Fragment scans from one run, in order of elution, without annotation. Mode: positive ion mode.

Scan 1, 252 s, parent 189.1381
M/Z|int
147.0800|1
161.0596|1
161.0956|1
189.1381|100

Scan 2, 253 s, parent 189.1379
M/Z|int
143.0851|1
147.0801|1
161.0595|1
161.0955|1
171.1162|1
189.1381|100

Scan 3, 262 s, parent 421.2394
M/Z|int
123.0797|2
125.0594|1
137.0587|2
167.0689|2
169.0851|2
177.0527|2
179.0684|2
182.1861|2
219.0975|2
223.0928|2
333.1268|2
338.1367|2
359.1808|2
377.1546|3
403.1316|3
403.1728|3
403.2256|3
421.2358|100

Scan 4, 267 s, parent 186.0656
M/Z|int
89.0381|3
90.0459|3
114.0457|4
118.0410|3
138.0457|5
142.0409|7
150.0461|7
156.0565|19
166.0406|7
170.0357|8
186.0667|100

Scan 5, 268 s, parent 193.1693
M/Z|int
192.0805|3
193.0494|2
193.0726|14
193.0887|23
193.1692|100

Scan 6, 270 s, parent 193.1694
M/Z|int
192.0803|3
193.0484|2
193.0730|16
193.0884|22
193.1691|100

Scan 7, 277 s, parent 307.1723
M/Z|int
185.1358|100
307.1751|85

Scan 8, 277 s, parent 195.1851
M/Z|int
195.0650|2
195.0898|16
195.1494|15
195.1848|100

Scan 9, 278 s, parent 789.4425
M/Z|int
789.4415|100
789.6231|3

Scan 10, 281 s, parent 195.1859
M/Z|int
135.0799|1
195.1850|100

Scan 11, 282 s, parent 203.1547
M/Z|int
157.1011|1
161.0956|1
175.0748|1
175.1114|1
203.1538|100

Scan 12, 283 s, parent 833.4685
M/Z|int
833.4682|100

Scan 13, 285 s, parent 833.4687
M/Z|int
833.4677|100

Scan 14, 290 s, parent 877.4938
M/Z|int
877.4935|100
877.6378|4
877.7056|4

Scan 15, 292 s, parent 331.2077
M/Z|int
330.1995|1
331.1734|12
331.2072|100

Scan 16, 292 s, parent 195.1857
M/Z|int
135.0801|1
135.1164|1
137.0957|1
149.0957|1
153.0907|1
177.0903|1
177.1270|1
195.1850|100

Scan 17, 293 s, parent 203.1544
M/Z|int
157.1005|1
161.0592|1
161.0957|1
175.0746|1
175.1110|1
185.0948|1
185.1320|1
203.1537|100

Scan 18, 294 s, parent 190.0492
M/Z|int
146.0596|2
190.0496|100

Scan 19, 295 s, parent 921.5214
M/Z|int
921.5198|100

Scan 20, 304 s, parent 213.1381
M/Z|int
186.0908|1
213.1381|100

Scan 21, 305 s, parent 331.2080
M/Z|int
151.0384|3
331.2072|100

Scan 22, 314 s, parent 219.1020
M/Z|int
159.0800|1
177.0901|1
183.0792|1
187.0746|1
191.0700|1
191.1062|1
201.0898|1
204.0776|1
219.0990|100

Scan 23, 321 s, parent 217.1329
M/Z|int
96.0804|5
105.0331|100
106.0364|6
217.1346|71

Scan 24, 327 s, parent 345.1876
M/Z|int
285.0724|1
299.1823|4
345.1880|100

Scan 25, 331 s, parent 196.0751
M/Z|int
154.0933|1
196.0746|100

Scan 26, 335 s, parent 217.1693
M/Z|int
105.0330|1
157.1006|1
159.1167|1
161.0955|1
171.0801|1
171.1165|1
175.0749|1
175.1111|1
189.0906|1
189.1268|1
199.0749|1
199.1108|1
199.1478|1
217.1695|100

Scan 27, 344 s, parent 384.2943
M/Z|int
152.0604|9
167.0811|8
192.0648|19
193.0475|12
272.0274|11
358.0903|100
366.1323|6

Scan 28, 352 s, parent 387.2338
M/Z|int
387.2341|100

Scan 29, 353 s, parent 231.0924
M/Z|int
171.0565|2
231.0930|100

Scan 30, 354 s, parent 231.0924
M/Z|int
171.0564|1
171.0799|1
171.1167|1
185.0958|1
185.1321|1
189.0539|1
189.0900|1
189.1271|1
199.0734|1
203.0689|1
203.1058|1
203.1417|1
213.0901|2
213.1263|1
213.1676|1
213.2400|3
220.0307|1
231.0932|100

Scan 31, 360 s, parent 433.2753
M/Z|int
112.1116|1
433.2751|100

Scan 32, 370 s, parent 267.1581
M/Z|int
109.0643|24
121.1007|26
123.0799|43
161.1322|10
163.1110|19
169.0854|100
185.1320|12
189.1270|15
191.1054|9
203.1424|17
207.1369|13
209.1158|11
221.1523|14
231.1371|22
239.0701|15
239.1047|19
249.1470|35
249.1814|9

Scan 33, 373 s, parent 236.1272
M/Z|int
123.0429|8
140.0611|6
149.0228|66
166.0492|100
168.0558|16
192.0559|44
200.0606|8
211.0540|6
216.0559|28
220.0518|26
221.1183|6
224.0614|47
230.0693|6

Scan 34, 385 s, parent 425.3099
M/Z|int
424.1076|9
425.1012|18
425.2110|100
425.2581|65

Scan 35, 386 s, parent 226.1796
M/Z|int
202.0647|14
226.1789|100

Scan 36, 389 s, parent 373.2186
M/Z|int
373.2184|100

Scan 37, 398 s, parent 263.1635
M/Z|int
163.0744|11
185.1316|9
189.0892|10
199.1479|24
203.1423|11
205.1198|7
207.1009|10
217.1579|100
231.1001|12
235.0750|12
245.1146|10
245.1519|29

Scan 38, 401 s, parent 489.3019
M/Z|int
489.3018|100

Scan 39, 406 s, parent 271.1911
M/Z|int
147.0433|100
151.0386|38
183.0802|31
211.0753|60
211.1109|29
215.1070|27
229.0846|31
229.1210|34
239.0697|65
243.0643|32
243.0998|90
251.0473|33
253.0837|66
253.1199|69
254.0755|45
256.0717|32

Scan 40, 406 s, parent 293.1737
M/Z|int
111.0049|2
123.0800|1
205.1557|22
213.1382|1
231.1712|6
233.1139|1
233.1525|1
247.1667|4
257.1529|1
265.0847|1
265.1212|1
275.1612|21
275.1982|2
293.1714|100

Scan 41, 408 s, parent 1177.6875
M/Z|int
196.1095|5
284.9162|5
303.6978|5
361.2746|5
533.2906|17
551.2963|27
552.2985|10
591.3288|17
592.3309|5
599.7319|5
609.3448|33
610.3405|10
649.3666|12
667.3808|20
668.3864|9
692.7788|5
767.1232|5
1177.6871|100

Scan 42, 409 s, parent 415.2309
M/Z|int
83.0852|6
97.1008|34
107.0852|9
125.0958|79
126.0991|4
135.0801|6
143.1065|10
153.0906|9
171.1012|21
189.1117|83
190.1149|5
227.1273|22
415.2276|100

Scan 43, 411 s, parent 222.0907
M/Z|int
198.0461|1
216.0517|1
222.0901|100

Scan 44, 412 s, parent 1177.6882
M/Z|int
149.9917|5
435.9541|5
469.1390|5
493.2597|11
533.2914|10
551.3014|24
552.3060|8
591.3333|20
609.3431|36
610.3406|7
649.3695|17
649.7480|5
650.0446|5
650.5273|5
667.3813|22
725.4219|10
852.7130|5
1177.6864|100

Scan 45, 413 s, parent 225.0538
M/Z|int
177.0691|26
183.1848|37
189.0577|11
197.0591|16
197.0957|22
200.0618|11
201.0699|11
205.0648|57
210.0677|10
213.0691|12
219.0799|100

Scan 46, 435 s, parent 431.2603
M/Z|int
431.2604|100

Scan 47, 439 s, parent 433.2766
M/Z|int
432.2635|22
433.2728|100

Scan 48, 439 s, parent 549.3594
M/Z|int
548.3475|21
549.3602|100

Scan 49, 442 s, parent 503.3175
M/Z|int
279.0786|2
503.3171|100

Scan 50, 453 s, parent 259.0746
M/Z|int
215.0441|1
231.0805|1
247.0434|1
259.0757|100

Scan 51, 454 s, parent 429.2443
M/Z|int
429.2442|100

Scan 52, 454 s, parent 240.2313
M/Z|int
183.1738|1
240.2313|100

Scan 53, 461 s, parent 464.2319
M/Z|int
184.0753|7
185.0791|2
198.0908|7
222.1270|2
240.1377|10
241.1414|3
281.1644|2
365.1274|3
366.1332|4
367.1389|2
380.1381|10
381.1407|6
407.1617|7
408.1659|6
421.1770|4
422.1810|3
423.2056|2
464.2319|100

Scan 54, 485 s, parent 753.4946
M/Z|int
753.4937|100

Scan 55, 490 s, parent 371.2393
M/Z|int
371.2026|100
371.2398|19

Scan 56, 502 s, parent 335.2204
M/Z|int
95.0850|1
109.1006|2
121.1005|1
123.0801|2
123.1164|1
137.0955|1
201.1634|2
231.1711|1
271.2049|1
275.1625|1
277.1762|1
289.2154|1
293.1366|1
299.1989|1
317.1171|1
317.2095|4
317.2461|1
335.2174|100

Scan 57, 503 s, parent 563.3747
M/Z|int
562.3639|13
563.3748|100

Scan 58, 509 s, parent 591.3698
M/Z|int
591.3689|100

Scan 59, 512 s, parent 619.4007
M/Z|int
619.4000|100

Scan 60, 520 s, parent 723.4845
M/Z|int
723.4838|100

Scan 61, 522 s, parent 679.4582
M/Z|int
679.4574|100
679.6014|3

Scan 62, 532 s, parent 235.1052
M/Z|int
111.0532|23
151.0386|56
152.0419|3
235.1055|100

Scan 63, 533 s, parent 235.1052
M/Z|int
111.0532|18
151.0386|47
235.1054|100

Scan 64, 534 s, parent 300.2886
M/Z|int
104.0702|4
300.2906|100

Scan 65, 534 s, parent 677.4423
M/Z|int
550.8787|1
677.4420|100

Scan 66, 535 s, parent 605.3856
M/Z|int
605.3856|100

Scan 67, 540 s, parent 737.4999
M/Z|int
737.4994|100

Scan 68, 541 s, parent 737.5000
M/Z|int
737.4993|100

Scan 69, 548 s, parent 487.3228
M/Z|int
487.3227|100

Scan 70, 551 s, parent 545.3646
M/Z|int
503.3195|1
545.3652|100

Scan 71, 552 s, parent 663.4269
M/Z|int
663.4267|100

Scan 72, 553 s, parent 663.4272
M/Z|int
663.4269|100

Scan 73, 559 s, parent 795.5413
M/Z|int
795.5411|100

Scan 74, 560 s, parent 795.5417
M/Z|int
795.5404|100

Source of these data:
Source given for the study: environmental samples
MS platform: LTQ Orbitrap Elite
Run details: material: sea spray aerosol on filter
Study: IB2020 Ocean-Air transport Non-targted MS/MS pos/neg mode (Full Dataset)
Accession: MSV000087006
